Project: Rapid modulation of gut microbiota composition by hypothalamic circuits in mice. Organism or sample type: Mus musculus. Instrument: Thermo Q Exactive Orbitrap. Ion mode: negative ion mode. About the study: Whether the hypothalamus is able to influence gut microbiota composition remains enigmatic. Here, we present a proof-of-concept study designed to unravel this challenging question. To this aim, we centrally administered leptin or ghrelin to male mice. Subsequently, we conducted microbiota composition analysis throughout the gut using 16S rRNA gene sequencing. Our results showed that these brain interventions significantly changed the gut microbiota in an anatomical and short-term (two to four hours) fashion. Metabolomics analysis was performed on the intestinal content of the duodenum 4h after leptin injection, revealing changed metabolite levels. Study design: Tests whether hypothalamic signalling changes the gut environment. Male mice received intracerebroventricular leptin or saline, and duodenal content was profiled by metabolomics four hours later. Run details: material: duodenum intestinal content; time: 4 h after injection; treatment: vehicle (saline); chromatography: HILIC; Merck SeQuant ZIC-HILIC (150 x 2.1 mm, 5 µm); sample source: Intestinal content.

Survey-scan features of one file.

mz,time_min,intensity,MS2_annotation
146.9672,0.46,6.9e6,
80.9753,0.57,1.1e6,
86.0001,0.67,1.2e6,
91.0044,0.73,6.9e7,
465.3052,0.84,3.3e7,
265.1478,0.84,4.9e6,
293.1789,0.84,1.1e6,
327.2333,0.89,4.8e6,
567.3006,0.89,2.0e6,
303.2332,0.89,1.6e6,
311.2231,0.95,5.3e6,
399.2757,0.95,5.2e6,
295.2281,0.95,2.8e6,
389.2467,0.95,2.0e6,
423.2755,0.95,1.4e6,
279.2330,0.95,1.1e6,
91.0044,1.00,7.9e7,
453.2863,1.00,1.2e7,cholic acid; C24H40O5 [M+HCOO]-
321.2106,1.00,1.8e6,
128.0367,1.00,1.6e6,
68.9958,1.00,1.0e6,
512.2690,1.06,3.0e7,C26H42NO7S-
149.9956,1.06,6.6e6,
498.2899,1.12,3.3e7,
126.9372,1.12,1.5e6,
61.9883,1.17,9.0e6,
125.9302,1.17,1.2e6,
148.0450,1.17,1.1e6,
182.9895,1.23,1.1e8,
228.9945,1.23,6.4e7,C4H3F6O4-
451.2700,1.23,5.7e6,
132.9931,1.23,2.2e6,
437.2905,1.28,3.8e6,C25H41O6-
514.2834,1.28,3.6e6,
117.0571,1.34,5.5e7,
129.0571,1.34,3.4e7,
172.0990,1.34,2.1e7,
103.0412,1.34,7.9e6,
158.0834,1.34,7.2e6,
165.0567,1.34,2.4e6,
83.0255,1.34,2.1e6,
187.0984,1.34,1.3e6,
112.9560,1.34,1.3e6,
202.1093,1.39,4.4e6,
145.0518,1.39,4.2e6,
161.0830,1.39,1.6e6,
365.0340,1.39,1.1e6,
173.0829,1.39,1.0e6,
222.0270,1.45,2.5e7,
465.3042,1.45,1.8e7,
190.0553,1.45,1.1e7,
124.9562,1.45,4.8e6,
144.0677,1.45,2.4e6,
188.0936,1.45,1.4e6,
235.0648,1.45,1.2e6,
112.9868,1.50,2.4e8,
135.9720,1.50,5.1e7,
206.0134,1.50,5.0e7,
68.9957,1.50,1.4e7,
89.0229,1.50,8.2e6,
89.0220,1.50,6.7e6,
217.0654,1.50,3.9e6,
453.2854,1.50,3.6e6,
351.0543,1.50,1.9e6,
230.9972,1.50,1.2e6,
187.0426,1.50,1.1e6,
385.2233,1.56,2.1e7,C20H33O7-
131.0362,1.56,1.7e7,
130.0521,1.56,1.3e7,
135.0311,1.56,8.2e6,
129.0206,1.56,4.8e6,
147.0674,1.56,4.4e6,
89.0250,1.61,4.9e8,
273.0200,1.61,1.4e7,
255.0096,1.61,2.3e6,
115.0413,1.61,2.2e6,
337.0390,1.67,6.1e7,
160.0626,1.67,3.0e6,
253.0175,1.67,1.5e6,
204.9818,1.67,1.4e6,
736.5201,1.67,1.3e6,
321.0440,1.72,3.0e7,
218.1039,1.72,2.3e7,
254.0801,1.72,3.5e6,
281.0989,1.72,3.1e6,
333.0075,1.72,2.6e6,C15H9O7S-
163.0259,1.72,2.3e6,
207.0516,1.72,1.8e6,
133.0519,1.78,2.9e6,
295.0670,1.78,2.0e6,
71.0138,1.78,1.5e6,
464.3017,1.78,1.2e6,
259.1296,1.83,3.2e6,
192.0345,1.83,2.3e6,
159.0310,1.83,2.2e6,
203.0027,1.83,1.2e6,
273.0373,1.83,1.2e6,
514.2837,1.88,2.0e7,
135.9722,1.88,8.6e6,
99.0097,1.88,6.0e6,
201.0888,1.88,4.5e6,
191.9981,1.88,3.7e6,
117.0242,1.88,3.5e6,
478.2627,1.88,2.6e6,
274.0388,1.88,1.9e6,
389.0911,1.88,1.7e6,
247.0282,1.88,1.5e6,
267.0274,1.88,1.4e6,
293.0157,1.88,1.3e6,
117.0207,1.94,6.3e8,
111.0214,1.94,8.2e6,
301.0152,1.94,6.9e6,
482.2942,1.94,1.4e6,
178.8814,1.94,1.1e6,
264.0182,1.99,2.0e7,
231.9924,1.99,1.5e6,
385.1869,1.99,1.1e6,
241.0125,2.05,1.2e8,
173.0101,2.05,9.0e7,
91.0044,2.05,6.6e7,
142.9998,2.05,4.8e7,
205.0360,2.05,3.6e7,
379.0520,2.05,2.4e7,
347.0257,2.05,1.6e7,
268.0308,2.05,1.5e7,
112.9893,2.05,8.6e6,
129.0207,2.05,8.2e6,
323.0620,2.05,7.8e6,
208.9864,2.05,7.2e6,
145.0154,2.05,6.7e6,
111.0101,2.05,3.4e6,
236.0051,2.05,2.4e6,
85.0300,2.05,1.7e6,
175.0257,2.05,1.2e6,
219.0152,2.10,5.4e7,
251.0409,2.10,2.7e7,
295.0671,2.10,2.7e7,
263.0406,2.10,1.7e7,C9H11O9-
319.0282,2.10,3.1e6,
281.0512,2.10,2.0e6,
222.0776,2.10,1.9e6,
249.0252,2.10,1.6e6,
332.9786,2.10,1.4e6,
116.0366,2.10,1.2e6,
161.0467,2.16,9.3e6,C6H9O5-
305.0699,2.16,5.1e6,
61.9883,2.16,2.6e6,
367.0879,2.16,1.4e6,
188.0031,2.27,3.3e6,
71.0138,2.32,2.6e6,
115.0050,2.38,1.3e8,
231.0149,2.38,4.3e7,
160.0626,2.38,1.2e7,
351.0180,2.38,6.0e6,C15H11O8S-
817.5037,2.38,3.7e6,
196.9769,2.43,1.1e8,
71.0139,2.43,9.5e6,
161.0102,2.43,4.3e6,
387.2024,2.43,4.2e6,
224.0569,2.43,2.3e6,
179.0358,2.43,1.2e6,
91.0043,2.49,7.2e7,
343.1625,2.54,2.7e6,
406.1581,2.54,1.4e6,
89.0250,2.60,5.5e7,
87.0094,2.60,1.3e7,
61.9883,2.60,1.0e7,
515.2680,2.60,9.8e6,
367.0131,2.60,6.7e6,
126.9372,2.60,4.5e6,
510.2525,2.60,4.5e6,
133.0519,2.60,4.5e6,
769.5053,2.60,4.3e6,PG 36:4; C42H75O10P [M-H]-
159.0310,2.60,3.8e6,
80.9753,2.60,3.0e6,
197.0229,2.60,2.4e6,
771.5203,2.60,2.4e6,
217.0180,2.60,2.1e6,
226.9969,2.60,2.0e6,
554.3165,2.60,1.6e6,
145.0518,2.60,1.6e6,
237.0805,2.60,1.5e6,
154.9998,2.60,1.3e6,
392.1385,2.60,1.3e6,
82.9724,2.60,1.1e6,
165.0237,2.60,1.0e6,
273.0073,2.65,4.9e7,
496.2737,2.65,3.2e7,
242.9969,2.65,1.3e7,
87.0094,2.65,7.8e6,
84.9517,2.65,4.3e6,
220.0620,2.65,3.8e6,
494.2577,2.65,2.2e6,
187.0732,2.65,2.2e6,
364.1801,2.65,2.1e6,
193.0511,2.65,1.8e6,
91.0043,2.76,7.6e7,
464.3016,2.76,2.9e6,
128.0366,2.81,6.3e7,
182.0467,2.81,4.8e6,
